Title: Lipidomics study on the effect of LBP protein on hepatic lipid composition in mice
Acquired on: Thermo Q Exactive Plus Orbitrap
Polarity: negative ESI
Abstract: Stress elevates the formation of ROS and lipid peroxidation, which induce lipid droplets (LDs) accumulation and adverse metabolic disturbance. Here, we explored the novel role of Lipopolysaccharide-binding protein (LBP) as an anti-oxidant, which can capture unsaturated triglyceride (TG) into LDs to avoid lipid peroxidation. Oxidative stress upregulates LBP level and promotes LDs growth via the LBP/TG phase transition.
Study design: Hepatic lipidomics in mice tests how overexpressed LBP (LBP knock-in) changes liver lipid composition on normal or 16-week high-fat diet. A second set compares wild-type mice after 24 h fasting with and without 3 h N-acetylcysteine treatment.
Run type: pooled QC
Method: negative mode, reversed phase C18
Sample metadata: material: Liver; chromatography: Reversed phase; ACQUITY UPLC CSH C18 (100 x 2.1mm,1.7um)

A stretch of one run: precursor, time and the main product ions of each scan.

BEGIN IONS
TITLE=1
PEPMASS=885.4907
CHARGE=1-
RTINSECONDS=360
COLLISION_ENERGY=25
817.5035 842
327.2327 607
283.2430 203
279.2328 999
229.1954 26
152.9952 25
END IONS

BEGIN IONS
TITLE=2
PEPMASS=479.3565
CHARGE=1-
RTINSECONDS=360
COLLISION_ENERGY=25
479.3568 999
282.2511 30
229.8811 9
228.8978 8
119.8364 11
110.9449 8
END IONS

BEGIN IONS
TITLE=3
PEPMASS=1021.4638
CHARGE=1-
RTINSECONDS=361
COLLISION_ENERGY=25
817.5030 999
509.8933 44
442.6729 34
327.2328 391
283.2419 152
279.2328 679
230.1363 47
112.9837 44
END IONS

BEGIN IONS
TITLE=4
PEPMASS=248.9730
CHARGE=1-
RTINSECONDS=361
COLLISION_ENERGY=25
248.9729 999
112.9846 43
END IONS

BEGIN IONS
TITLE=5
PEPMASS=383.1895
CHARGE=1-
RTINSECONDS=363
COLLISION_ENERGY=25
383.1893 999
379.1602 5
371.1906 30
353.1791 16
339.1987 19
116.9276 196
115.9197 46
100.9324 8
99.9248 53
END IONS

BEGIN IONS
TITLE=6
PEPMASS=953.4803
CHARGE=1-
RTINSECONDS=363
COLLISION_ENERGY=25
917.6072 285
915.5989 457
817.5047 999
697.4305 64
607.3982 74
327.2327 504
303.2320 133
283.2428 145
279.2327 804
152.9948 79
END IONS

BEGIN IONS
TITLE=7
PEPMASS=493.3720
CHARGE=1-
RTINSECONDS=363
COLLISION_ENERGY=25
493.3721 999
301.2050 31
247.5869 19
226.8383 50
151.7019 18
151.5825 19
126.2275 23
123.3401 20
97.2346 15
END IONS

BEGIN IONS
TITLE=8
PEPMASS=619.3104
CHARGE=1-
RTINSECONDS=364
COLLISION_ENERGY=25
301.2390 248
301.2059 211
245.7818 153
158.9742 826
115.9198 999
95.1170 139
91.0215 154
END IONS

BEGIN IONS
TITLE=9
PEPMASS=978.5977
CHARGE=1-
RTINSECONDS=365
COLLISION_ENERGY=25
538.4493 218
301.2180 999
175.5208 222
END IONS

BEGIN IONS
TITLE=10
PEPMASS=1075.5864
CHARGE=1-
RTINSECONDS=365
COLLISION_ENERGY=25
733.8304 123
301.2156 251
158.9745 422
115.9196 999
END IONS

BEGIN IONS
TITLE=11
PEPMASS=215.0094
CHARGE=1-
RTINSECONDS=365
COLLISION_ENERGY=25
215.1277 9
215.0587 7
215.0091 999
214.9701 6
214.9608 7
END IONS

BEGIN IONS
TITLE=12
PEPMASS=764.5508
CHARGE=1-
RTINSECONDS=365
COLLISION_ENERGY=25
764.5493 999
226.8858 8
191.1317 10
84.9557 6
84.9492 36
END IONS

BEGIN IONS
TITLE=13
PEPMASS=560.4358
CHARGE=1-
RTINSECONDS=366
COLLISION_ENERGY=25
560.4349 999
301.2089 6
228.0425 10
140.1062 12
110.9486 5
END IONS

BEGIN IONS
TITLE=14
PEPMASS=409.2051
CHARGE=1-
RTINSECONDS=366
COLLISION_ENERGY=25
409.2047 999
405.1776 16
397.2025 29
379.1942 16
365.2124 18
301.2101 16
227.8400 18
116.9274 180
115.9194 45
99.9245 64
END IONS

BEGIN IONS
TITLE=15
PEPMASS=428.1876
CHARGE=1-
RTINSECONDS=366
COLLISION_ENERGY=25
383.1888 999
318.8244 137
313.3623 129
301.2466 132
301.2132 262
226.8237 422
145.0138 130
144.9219 351
115.9200 789
99.9246 855
END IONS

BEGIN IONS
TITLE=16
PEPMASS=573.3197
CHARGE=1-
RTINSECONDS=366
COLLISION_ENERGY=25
325.7973 79
301.2208 128
131.0359 77
112.9844 999
97.9807 61
END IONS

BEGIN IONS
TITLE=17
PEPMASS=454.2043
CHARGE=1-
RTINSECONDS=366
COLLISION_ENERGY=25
409.2034 874
301.2257 999
115.9196 718
99.9246 722
93.0517 348
END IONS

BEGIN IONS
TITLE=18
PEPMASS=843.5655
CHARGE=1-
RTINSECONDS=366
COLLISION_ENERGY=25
783.5371 999
328.2371 136
327.2305 126
320.2329 134
319.2273 281
305.2477 294
304.2350 262
303.2330 278
301.2129 127
255.2325 214
END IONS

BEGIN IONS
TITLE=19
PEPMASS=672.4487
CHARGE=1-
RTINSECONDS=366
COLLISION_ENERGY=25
604.5748 39
604.4619 999
443.7472 22
307.9227 22
301.2177 27
144.9757 20
129.0367 20
END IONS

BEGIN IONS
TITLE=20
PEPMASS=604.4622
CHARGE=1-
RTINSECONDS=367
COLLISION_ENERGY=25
604.4617 999
392.2479 8
350.2368 31
151.1108 11
END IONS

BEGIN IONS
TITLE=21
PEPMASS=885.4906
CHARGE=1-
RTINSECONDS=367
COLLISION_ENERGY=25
817.5029 999
344.1472 20
327.2326 400
303.2329 505
301.2248 73
283.2425 168
279.2326 765
259.2426 28
152.9950 58
END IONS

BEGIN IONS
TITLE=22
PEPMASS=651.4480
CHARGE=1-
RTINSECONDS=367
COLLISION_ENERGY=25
301.2119 631
255.2320 999
110.9438 482
END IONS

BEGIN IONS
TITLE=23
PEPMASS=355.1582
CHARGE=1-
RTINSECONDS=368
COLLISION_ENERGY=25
355.1580 999
301.2166 50
227.2716 33
227.2502 70
116.9277 233
115.9191 36
99.9245 55
END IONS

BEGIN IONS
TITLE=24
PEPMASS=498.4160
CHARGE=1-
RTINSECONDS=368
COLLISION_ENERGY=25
452.4164 999
324.1986 556
271.3253 544
184.8458 615
127.9672 618
84.8716 557
END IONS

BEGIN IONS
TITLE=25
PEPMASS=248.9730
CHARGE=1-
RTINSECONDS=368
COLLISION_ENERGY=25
248.9729 999
154.9729 6
112.9846 31
END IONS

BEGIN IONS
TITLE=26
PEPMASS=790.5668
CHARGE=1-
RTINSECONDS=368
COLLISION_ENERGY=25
790.5665 999
301.2141 15
197.6353 13
87.8398 34
END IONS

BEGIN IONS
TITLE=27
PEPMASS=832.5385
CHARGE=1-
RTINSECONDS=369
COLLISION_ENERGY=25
764.5507 999
84.9492 37
END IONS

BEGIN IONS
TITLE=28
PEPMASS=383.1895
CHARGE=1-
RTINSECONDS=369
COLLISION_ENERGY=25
383.1892 999
371.1902 27
353.1779 19
301.2352 12
144.9003 10
116.9275 178
115.9194 48
100.9324 12
100.9144 10
99.9247 70
END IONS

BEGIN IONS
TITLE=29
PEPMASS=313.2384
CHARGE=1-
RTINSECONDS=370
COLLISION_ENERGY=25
313.2381 759
301.2285 72
269.2121 136
255.2310 264
227.9986 110
154.1994 62
149.8394 60
75.0076 999
END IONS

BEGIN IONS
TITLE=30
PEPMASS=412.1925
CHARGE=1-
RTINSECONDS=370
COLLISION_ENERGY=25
386.2123 999
342.2638 142
340.3434 163
301.2354 357
301.2017 172
226.8551 137
125.9772 137
116.9276 383
115.9198 367
99.9244 261
END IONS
